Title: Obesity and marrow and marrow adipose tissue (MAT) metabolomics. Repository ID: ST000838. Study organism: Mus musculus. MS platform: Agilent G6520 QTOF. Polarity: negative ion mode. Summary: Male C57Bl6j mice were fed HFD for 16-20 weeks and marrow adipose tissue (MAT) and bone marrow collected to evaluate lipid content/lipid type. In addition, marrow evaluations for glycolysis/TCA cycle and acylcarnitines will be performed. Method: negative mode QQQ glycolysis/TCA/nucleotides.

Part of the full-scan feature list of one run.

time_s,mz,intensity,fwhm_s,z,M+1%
1644,311.2,3.0e3,10,1,23
1644,346.9,1.2e3,213,-,-
1645,325.2,2.4e3,8,1,33
1646,255.2,8.4e3,11,1,22
1655,255.2,6.2e3,4,-,-
1656,470.3,1.0e3,136,-,-
1658,489.3,2.7e3,61,-,-
1672,249.0,1.4e3,7,-,-
1676,311.2,1.0e3,5,-,-
1700,311.2,1.1e3,46,-,-
1704,255.2,6.6e3,54,-,-
1720,173.0,7.1e3,20,-,-
1723,255.2,6.1e3,17,-,-
1723,487.3,2.9e3,103,-,-
1723,128.0,2.6e3,51,-,-
1730,327.0,1.0e3,52,-,-
1731,173.0,5.3e3,9,-,-
1740,255.2,6.4e3,31,-,-
1746,175.0,4.2e3,32,-,-
1758,175.0,3.7e3,22,-,-
1759,134.9,1.1e3,21,-,-
1765,311.2,1.2e3,51,-,-
1769,255.2,6.6e3,22,-,-
1779,281.2,1.7e3,159,-,-
1780,173.0,6.0e3,46,-,-
1792,175.0,4.0e3,34,-,-
1817,173.0,5.6e3,13,-,-
1829,173.0,4.8e3,9,-,-
1831,175.0,3.5e3,8,-,-
1834,281.2,1.3e3,12,-,-
1841,311.2,1.1e3,8,-,-
1850,175.0,3.6e3,22,-,-
1851,173.0,4.2e3,24,-,-
1852,281.2,1.2e3,21,-,-
1861,281.2,1.3e3,24,-,-
1864,173.0,4.5e3,8,-,-
1865,175.0,3.4e3,10,-,-
1890,281.2,1.2e3,10,-,-
1896,173.0,3.7e3,10,-,-
1898,281.2,1.2e3,12,-,-
1907,173.0,3.3e3,6,-,-
1907,281.2,1.2e3,6,1,27
1909,175.0,3.6e3,45,-,-
1915,281.2,1.3e3,7,-,-
1916,173.0,4.1e3,29,-,-
1925,175.0,3.4e3,17,-,-
1925,281.2,1.3e3,11,-,-
1940,281.2,1.2e3,9,-,-
1941,250.0,1.4e3,112,-,-
1942,175.0,3.7e3,30,-,-
1945,173.0,3.6e3,20,-,-
1950,281.2,1.4e3,6,-,-
1960,175.0,3.7e3,4,-,-
1967,281.2,1.3e3,23,-,-
1972,173.0,3.6e3,10,-,-
1981,173.0,3.5e3,40,-,-
1987,281.2,1.2e3,13,-,-
1998,281.2,1.0e3,5,-,-
2002,175.0,4.2e3,43,-,-
2006,175.0,3.7e3,4,-,-
2008,281.2,1.1e3,5,-,-
2025,173.0,3.3e3,11,-,-
2028,175.0,3.8e3,21,-,-
2029,173.0,3.2e3,16,-,-
2029,281.2,1.2e3,19,-,-
2038,281.2,1.1e3,12,-,-
2044,173.0,3.0e3,4,-,-
2049,175.0,4.0e3,17,-,-
2051,281.2,1.4e3,12,-,-
2052,173.0,3.3e3,10,-,-
2054,175.0,3.8e3,6,-,-
2065,281.2,1.1e3,6,-,-
2067,173.0,3.3e3,12,-,-
2072,173.0,3.2e3,25,-,-
2073,175.0,4.1e3,21,-,-
2074,281.2,1.3e3,22,-,-
2084,175.0,3.9e3,9,-,-
2091,175.0,3.4e3,7,-,-
2095,173.0,3.0e3,6,-,-
